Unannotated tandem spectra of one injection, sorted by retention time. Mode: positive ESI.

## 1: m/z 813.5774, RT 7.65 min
  105.0728;3.9
  107.0651;3.5
  117.0855;3.3
  123.1204;4.4
  134.0844;3.6
  143.9922;3.5
  177.1136;5.4
  182.1031;3.8
  187.0161;3.8
  233.1721;3.8
  334.3410;5.8
  339.2857;7.1
  341.2911;3.9
  355.0387;4.7
  419.2386;4.3
  420.2530;3.6
  441.2256;6.5
  459.3062;3.3
  485.2552;10.1
  486.2468;5.4
  492.2288;3.9
  606.3607;3.3
  606.3949;3.8
  606.9482;3.3
  612.3973;3.8
  682.8711;3.5
  699.5193;8.2
  700.5181;4.6
  716.5508;100.0
  717.5558;54.1
  718.5570;12.0
  721.5046;70.2
  722.5089;8.2
  765.1630;3.5
  777.5759;3.8
  811.5917;4.1

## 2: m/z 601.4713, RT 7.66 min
  97.0968;10.6
  102.0679;14.6
  124.0797;20.1
  131.0708;16.5
  133.0848;46.4
  144.0758;10.6
  155.1050;21.2
  177.1143;29.1
  221.1392;15.7
  313.3060;11.0
  333.1837;10.2
  343.3291;9.8
  358.3356;11.0
  372.2462;11.0
  383.3163;13.0
  385.7942;18.5
  421.2379;16.9
  472.3379;12.6
  488.3243;10.6
  504.3044;10.6
  581.4586;22.0
  582.4673;9.8
  592.9266;72.0
  593.4243;59.1
  593.9246;32.3
  595.3955;18.1
  595.9047;25.6
  598.4883;100.0
  599.3945;16.1
  599.4935;92.1
  599.7421;16.5
  599.8282;15.7

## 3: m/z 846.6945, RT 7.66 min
  101.0945;23.6
  115.1114;65.2
  117.0880;46.0
  150.9206;22.5
  171.1367;28.1
  173.1530;61.8
  175.1310;22.5
  184.9447;25.8
  190.1532;27.0
  231.1938;75.3
  289.2376;46.0
  299.1962;24.7
  319.1761;25.8
  339.2846;100.0
  347.2733;38.2
  414.2777;24.7
  419.2448;41.6
  435.2104;33.7
  441.2284;52.8
  454.2204;23.6
  463.2819;24.7
  464.2967;27.0
  529.2717;37.1
  591.6371;24.7
  643.4630;25.8
  721.5104;31.4
  751.4995;53.9
  752.4904;33.7
  765.5484;33.7
  767.5355;28.1
  815.4879;23.6
  829.6144;39.3
  830.6267;40.4
  834.5208;24.7
  835.0338;25.8
  839.0469;27.0

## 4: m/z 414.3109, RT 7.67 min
  97.0557;8.9
  106.9644;8.9
  107.0710;100.0
  108.0694;8.1
  110.9739;8.5
  165.1278;9.8
  175.1392;8.9
  177.0897;8.1
  187.0254;44.3
  205.1191;8.1
  239.1219;7.2
  269.1830;8.1
  295.2784;8.5
  316.3550;8.1
  317.3037;62.5
  318.3079;16.2
  319.3111;12.8
  394.3538;9.8
  397.2719;8.5
  397.3036;14.5
  399.3197;8.5
  411.3120;15.3
  411.3643;21.3
  412.3290;5.5
  412.3676;32.3

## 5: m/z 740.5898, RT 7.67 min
  111.0786;4.8
  111.9562;4.8
  115.1126;4.5
  121.0986;5.0
  128.0846;5.2
  137.1382;5.5
  164.0820;4.3
  167.8779;4.5
  173.1165;6.4
  173.1566;4.3
  177.1117;4.8
  192.1736;4.3
  213.0924;4.5
  221.1354;4.5
  227.1279;4.5
  231.1970;5.2
  244.1611;4.5
  254.1432;4.5
  266.1645;6.4
  270.8394;4.8
  272.1432;4.8
  299.2375;4.5
  309.2796;100.0
  310.2805;24.8
  354.2938;5.2
  380.9929;6.1
  395.2693;5.7
  426.1925;5.5
  482.3152;5.7
  533.2925;5.0
  552.3248;7.5
  696.5879;4.5
  723.5259;18.4
  724.5293;8.0
  733.8193;4.5
  737.0381;4.8

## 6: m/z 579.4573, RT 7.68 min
  102.0662;14.3
  133.0852;88.8
  141.1578;14.9
  177.1125;34.2
  195.1173;16.1
  228.1539;14.9
  262.2478;17.4
  317.7003;19.3
  333.1992;23.6
  422.2614;16.1
  429.2739;20.5
  441.2231;19.3
  458.7881;16.1
  563.8979;17.4
  565.8116;14.3
  569.3165;16.8
  570.9135;79.5
  571.4182;100.0
  571.9127;50.9
  572.4147;16.8
  573.3906;38.5
  573.8945;42.2
  576.4592;16.1

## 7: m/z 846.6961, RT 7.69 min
  115.1114;31.8
  126.0675;31.8
  133.0881;33.3
  135.0815;36.3
  141.1106;30.3
  173.1513;45.4
  174.1573;33.3
  199.1707;56.0
  221.1335;31.8
  224.0791;37.9
  226.9932;30.3
  228.1922;30.3
  231.1967;93.9
  251.1601;36.3
  251.2389;30.3
  271.2125;36.3
  285.1350;37.9
  289.1475;34.8
  293.0688;30.3
  329.2444;36.3
  339.2850;100.0
  365.2902;33.3
  367.2497;31.8
  419.2477;80.3
  435.2144;62.1
  453.2260;31.8
  455.2761;31.8
  483.3593;31.8
  505.3632;45.4
  751.5111;43.9
  758.5455;33.3
  784.2100;40.9
  835.5269;31.8
  837.5792;31.8
  843.5497;51.5
  844.0593;40.9

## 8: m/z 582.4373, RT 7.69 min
  124.0798;19.2
  133.0853;22.8
  162.9202;7.2
  166.0872;7.8
  202.1699;7.2
  243.1154;6.9
  254.1338;7.2
  295.6851;9.0
  311.2928;7.8
  354.7280;7.2
  363.7946;8.1
  364.7888;7.2
  377.2167;9.3
  450.7825;13.2
  458.7784;7.5
  562.5173;8.4
  569.3129;9.0
  570.9119;28.1
  571.4173;45.8
  571.4960;12.0
  571.9353;16.5
  573.3892;18.0
  573.8918;14.7
  576.7235;8.4
  579.3503;14.7
  579.4261;100.0
  579.8416;7.8
  579.9265;89.5
  580.0250;7.8
  580.4305;42.2
  580.6388;8.4
  580.9342;12.0

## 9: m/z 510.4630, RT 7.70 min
  113.1310;2.3
  133.0857;13.4
  139.1478;3.5
  141.1649;3.1
  147.0814;4.5
  152.1198;2.4
  175.1076;2.6
  177.1109;15.0
  178.1100;3.1
  187.1086;3.5
  191.1054;10.5
  195.1194;2.8
  205.1198;4.5
  221.1365;3.0
  239.1465;3.2
  246.1129;2.8
  255.2681;4.0
  265.1179;2.3
  283.1748;33.4
  284.1742;5.3
  299.2909;10.8
  337.1804;2.8
  343.3196;5.3
  405.3611;5.3
  413.2970;3.3
  441.2171;6.2
  442.2282;2.8
  468.2699;2.9
  475.3717;3.0
  493.4098;100.0
  494.2116;2.6
  494.3551;2.5
  494.4117;26.0
  495.4207;6.7
  507.3309;4.2
  508.3609;3.3

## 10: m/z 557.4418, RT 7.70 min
  133.0856;37.8
  134.0874;9.0
  199.1259;7.0
  208.1327;7.5
  214.1531;7.2
  221.1340;8.0
  223.0638;13.4
  281.0491;8.0
  289.1629;7.5
  297.0759;8.0
  353.2243;8.5
  357.0699;8.2
  371.1013;28.6
  372.1059;9.2
  373.0965;9.7
  421.2355;8.5
  436.7754;10.7
  475.9875;7.5
  479.2332;7.7
  537.4270;7.0
  547.3506;7.0
  548.8992;100.0
  549.3997;56.5
  549.9048;24.9
  550.3994;9.2
  551.3756;20.4
  551.8815;12.9
  552.3759;8.7
  554.4098;7.7
  554.4648;13.4
  555.3839;7.5
  555.4504;10.7

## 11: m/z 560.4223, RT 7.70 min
  89.0618;3.9
  124.0842;4.1
  133.0876;11.7
  144.0782;8.6
  177.1096;11.8
  265.1679;6.5
  289.1653;5.2
  296.1947;6.5
  313.3142;9.1
  344.7563;6.7
  377.2187;4.2
  388.2765;6.4
  398.2473;4.2
  436.7733;3.9
  463.2477;4.5
  548.9011;40.3
  549.4042;21.5
  549.9011;9.9
  550.4024;5.8
  551.3785;22.7
  551.8808;23.2
  554.6214;4.4
  557.4140;72.1
  557.9164;100.0
  558.4166;45.6
  558.9207;13.3

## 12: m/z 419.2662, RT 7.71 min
  133.0864;11.5
  151.0990;10.4
  161.1335;5.6
  177.1128;20.9
  195.1241;50.1
  200.1650;5.1
  207.0385;4.8
  231.1275;5.1
  231.2121;5.6
  299.2969;16.0
  339.2865;99.2
  340.2899;46.6
  357.3118;4.6
  377.3191;5.3
  399.3212;4.8
  405.3577;100.0
  406.3590;9.7
  417.2228;5.3
  417.2918;4.8

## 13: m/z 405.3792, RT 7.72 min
  89.0571;7.3
  107.0693;11.8
  113.0612;7.7
  122.0616;7.7
  127.1477;5.2
  133.0861;48.4
  141.1639;13.2
  149.0240;7.0
  151.0947;9.8
  177.1111;10.1
  195.1224;100.0
  196.1260;6.3
  211.2445;6.3
  224.0612;7.3
  234.0686;8.4
  251.0443;16.0
  252.0493;7.3
  286.2506;8.4
  299.2970;5.6
  348.3018;6.6
  361.3353;5.9
  365.1495;7.3
  385.3434;5.6

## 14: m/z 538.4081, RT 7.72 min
  124.0812;6.5
  133.0870;16.2
  177.1107;10.6
  221.1376;7.4
  298.1722;6.1
  313.3073;6.8
  314.3125;3.9
  339.7101;5.6
  341.7738;5.3
  342.2791;5.8
  357.3410;3.9
  375.1988;6.1
  384.2362;5.7
  406.2456;4.2
  407.8129;5.1
  415.2618;6.0
  471.1950;3.8
  481.2658;3.6
  526.8881;34.2
  527.3901;37.4
  527.8874;12.9
  528.3951;7.7
  529.3629;35.3
  529.8688;14.7
  530.3694;7.4
  535.4016;100.0
  535.9036;75.3
  536.4028;36.9
  536.9031;7.0

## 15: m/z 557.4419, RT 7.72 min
  102.0679;33.3
  103.0791;21.6
  133.0865;47.1
  141.1139;20.6
  177.0837;21.6
  177.1075;20.6
  199.2041;20.6
  275.1788;21.6
  287.0013;20.6
  299.0676;26.5
  303.0533;20.6
  309.2068;25.5
  333.1776;19.6
  359.7973;22.5
  363.8020;20.6
  372.1039;45.1
  373.1021;23.5
  377.2148;22.5
  435.2103;30.4
  437.2755;20.6
  445.1760;25.5
  485.3326;21.6
  496.1891;19.6
  539.1208;19.6
  539.3379;21.6
  543.4133;19.6
  546.1976;19.6
  548.9004;36.3
  549.3338;20.6
  549.4016;100.0
  551.3818;55.9
  551.8739;30.4
  554.4107;28.4
  554.4622;35.3
  555.2944;29.4
  555.4240;21.6

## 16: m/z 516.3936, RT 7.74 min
  124.0810;5.8
  133.0865;15.3
  177.0909;10.7
  177.1118;10.8
  221.1389;9.6
  243.1225;7.1
  296.1868;4.6
  313.2695;5.5
  313.3085;8.4
  347.1712;4.6
  358.3456;4.6
  384.2348;7.2
  392.7462;10.0
  393.2497;5.1
  470.2103;4.5
  481.3492;5.2
  504.8734;63.1
  505.3772;71.4
  505.8772;25.5
  506.3805;13.1
  507.3509;45.7
  507.8546;26.4
  508.3578;7.1
  508.8511;4.5
  513.3879;100.0
  513.8901;86.7
  514.3918;39.8
  514.8887;8.8

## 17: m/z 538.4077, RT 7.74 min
  84.9672;6.9
  106.0514;6.5
  113.1332;6.9
  133.0845;18.3
  141.1134;26.8
  147.1152;6.5
  177.0917;11.8
  181.0023;6.5
  211.0975;7.8
  235.1376;7.2
  240.1516;7.2
  243.1526;9.8
  252.2168;7.5
  265.2562;6.9
  281.0574;7.2
  313.3636;6.9
  353.2506;6.9
  381.2997;11.4
  415.7678;8.2
  457.3530;7.8
  484.3653;8.2
  497.3681;6.9
  519.8845;6.9
  526.8876;50.3
  526.9666;6.9
  527.3849;15.4
  527.8903;13.4
  529.3638;14.4
  535.4003;100.0
  535.9033;40.8
  536.2398;7.2
  536.4028;32.0

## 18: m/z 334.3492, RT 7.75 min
  97.1000;12.4
  105.0370;8.7
  106.9994;14.3
  107.0703;100.0
  108.0755;12.4
  109.0970;13.7
  113.1311;11.8
  125.1300;13.7
  141.1638;12.4
  149.0596;48.4
  150.0641;11.8
  153.1269;11.8
  161.0528;11.8
  261.1736;14.9
  310.8943;12.4
  317.3047;55.9
  318.3091;32.3
  319.2899;14.3
  331.1318;13.7

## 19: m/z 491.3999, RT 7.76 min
  102.0701;2.6
  117.0899;3.9
  124.0790;3.9
  133.0850;9.4
  134.0914;3.8
  169.1943;3.0
  287.1867;3.0
  295.6867;4.7
  300.2255;3.5
  331.1680;4.2
  362.2245;6.0
  363.7885;4.7
  370.7403;4.3
  371.2392;5.5
  373.2124;4.5
  374.2130;2.6
  463.2487;3.3
  474.3459;3.1
  482.8617;100.0
  483.3640;56.5
  483.8584;13.3
  484.3619;6.5
  485.3404;24.7
  485.8413;15.6
  486.3430;4.1
  489.3505;4.5

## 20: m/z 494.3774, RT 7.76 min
  133.0847;14.8
  162.9906;7.9
  177.1122;7.5
  188.0972;9.6
  221.1401;17.7
  232.1292;10.4
  265.1672;10.0
  276.1541;8.1
  289.1652;6.9
  295.6955;8.1
  313.3075;10.4
  362.2151;12.1
  370.7364;10.4
  371.2399;20.4
  373.7132;15.4
  384.2361;9.2
  460.3598;6.9
  481.2581;10.2
  482.8607;100.0
  483.3619;94.2
  483.8647;43.3
  484.3674;14.0
  485.3378;92.3
  485.8411;37.9
  486.3412;15.0
  486.8606;7.7
  491.3741;55.4
  491.8752;69.0
  492.3708;24.4
  492.8761;15.4

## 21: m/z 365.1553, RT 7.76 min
  132.9794;62.5
  143.0872;71.9
  191.0234;65.6
  243.1075;50.0
  305.2517;59.4
  321.2110;46.9
  339.2198;100.0
  340.2292;81.3
  358.2359;40.6
  361.9012;75.0
  363.2284;46.9
  363.2857;50.0

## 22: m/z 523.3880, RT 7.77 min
  105.0057;20.5
  133.0849;33.9
  151.0770;19.6
  159.0658;17.0
  175.1379;18.7
  177.0918;17.0
  211.0964;18.7
  221.1306;17.8
  247.1464;21.4
  265.2604;17.8
  268.9777;17.8
  274.9514;17.8
  285.2795;20.5
  303.1780;17.8
  309.2783;74.1
  310.2756;45.5
  311.1748;34.8
  315.1434;19.6
  329.2928;19.6
  337.2814;17.8
  373.3250;18.7
  381.2027;26.8
  397.3315;17.8
  403.1044;23.2
  405.3090;20.5
  449.3271;22.3
  451.5085;22.3
  473.2892;21.4
  479.3591;18.7
  479.3925;35.7
  493.3503;24.1
  504.3899;24.1
  505.3275;20.5
  507.4296;30.3
  521.2144;100.0
  521.3527;35.7

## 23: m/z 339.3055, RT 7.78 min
  117.9585;5.5
  140.9996;5.5
  203.0246;5.5
  219.2072;5.5
  239.2405;5.2
  295.2545;5.2
  321.2110;4.7
  323.2597;6.0
  337.1048;100.0

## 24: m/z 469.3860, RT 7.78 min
  133.0859;11.0
  153.1638;5.6
  166.0895;4.5
  177.1104;8.1
  210.1196;7.3
  243.1495;4.5
  295.6886;6.4
  313.3129;9.2
  340.2093;22.4
  340.7176;7.3
  341.7742;5.6
  351.1975;17.5
  351.2915;4.3
  351.6997;6.5
  397.2443;4.8
  401.3748;4.8
  409.3335;5.6
  415.1827;4.5
  417.3123;4.6
  421.2466;4.8
  452.3342;7.6
  452.8461;6.7
  455.3296;6.7
  459.2907;5.3
  460.7864;6.7
  460.8483;100.0
  461.3505;60.5
  461.8479;24.5
  462.3492;5.1
  463.3257;66.9
  463.8252;28.7
  464.3330;6.5
  467.3301;5.1

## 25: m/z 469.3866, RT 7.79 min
  133.0856;11.5
  141.1138;3.1
  144.0758;3.7
  166.0923;3.7
  177.1132;7.6
  188.1034;3.4
  210.1145;3.9
  221.1373;6.0
  225.2579;3.0
  254.1453;3.1
  298.1656;3.3
  313.3107;5.1
  340.2126;10.0
  348.7240;7.0
  349.2226;3.1
  351.1995;13.9
  351.7054;4.8
  357.3336;3.5
  366.2674;3.0
  377.2145;3.1
  421.2362;3.3
  427.3177;5.3
  437.2426;3.9
  452.3287;6.0
  452.8360;3.7
  460.7990;3.3
  460.8472;100.0
  461.3479;47.9
  461.8521;12.5
  462.3503;4.8
  463.3260;74.6
  463.8269;21.7
  464.3264;5.4
  464.8273;4.4

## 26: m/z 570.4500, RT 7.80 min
  111.1143;36.1
  117.0920;34.4
  133.0858;55.7
  141.1247;42.6
  147.1224;34.4
  155.1087;34.4
  193.1974;31.1
  199.1228;41.0
  208.9395;36.1
  221.1306;36.1
  275.1578;39.3
  313.2704;34.4
  331.1823;32.8
  407.2685;41.0
  411.2221;32.8
  427.3055;59.0
  522.1215;32.8
  523.8856;37.7
  549.4177;37.7
  555.4271;34.4
  555.6285;42.6
  561.9056;98.4
  562.4100;65.6
  562.9092;78.7
  562.9492;42.6
  564.3815;67.2
  564.4219;34.4
  564.8906;59.0
  564.9558;42.6
  567.4167;49.2
  568.4557;100.0

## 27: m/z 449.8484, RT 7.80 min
  133.0840;18.8
  164.1074;9.4
  177.1149;9.7
  221.1362;8.1
  243.1500;9.1
  275.1642;9.4
  283.1701;9.4
  287.1765;8.1
  289.1638;8.4
  318.1968;14.2
  318.6976;12.6
  327.7144;8.4
  329.1885;43.7
  329.6855;15.5
  340.2108;11.3
  340.7149;17.8
  430.8276;8.1
  438.2408;11.7
  438.8346;48.5
  439.3333;35.3
  439.8311;18.1
  441.3135;100.0
  441.4723;8.4
  441.8141;67.6
  442.3169;33.3
  447.3430;18.1
  447.4114;8.1
  447.8452;20.7
  448.3462;15.5

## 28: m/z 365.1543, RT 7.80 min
  84.9507;95.8
  145.0990;79.2
  240.1269;83.3
  243.0972;91.6
  305.2446;83.3
  322.6986;100.0
  344.0368;91.6
  349.2598;79.2
  363.2086;54.2

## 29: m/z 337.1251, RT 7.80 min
  207.1014;84.6
  292.0757;88.4
  323.7209;73.1
  335.1235;57.7
  335.1851;100.0

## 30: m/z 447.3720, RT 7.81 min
  113.1310;4.0
  133.0848;9.3
  146.0969;3.3
  166.0872;4.7
  188.1024;7.2
  199.1240;5.6
  221.1373;5.5
  232.1269;4.2
  298.1679;6.4
  313.3131;7.2
  318.1965;6.7
  326.7056;11.1
  329.1892;31.9
  329.6875;7.9
  333.1889;5.6
  357.3286;3.9
  377.2997;3.6
  393.2115;3.4
  430.3211;5.3
  430.8220;4.1
  438.8352;81.2
  439.3360;54.0
  439.8375;10.5
  439.9655;3.5
  440.3265;4.8
  441.3098;100.0
  441.8150;63.7
  442.3148;6.9
  445.3715;5.3

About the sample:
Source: Homo sapiens
Mass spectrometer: maXis
Material: skin swab
Title: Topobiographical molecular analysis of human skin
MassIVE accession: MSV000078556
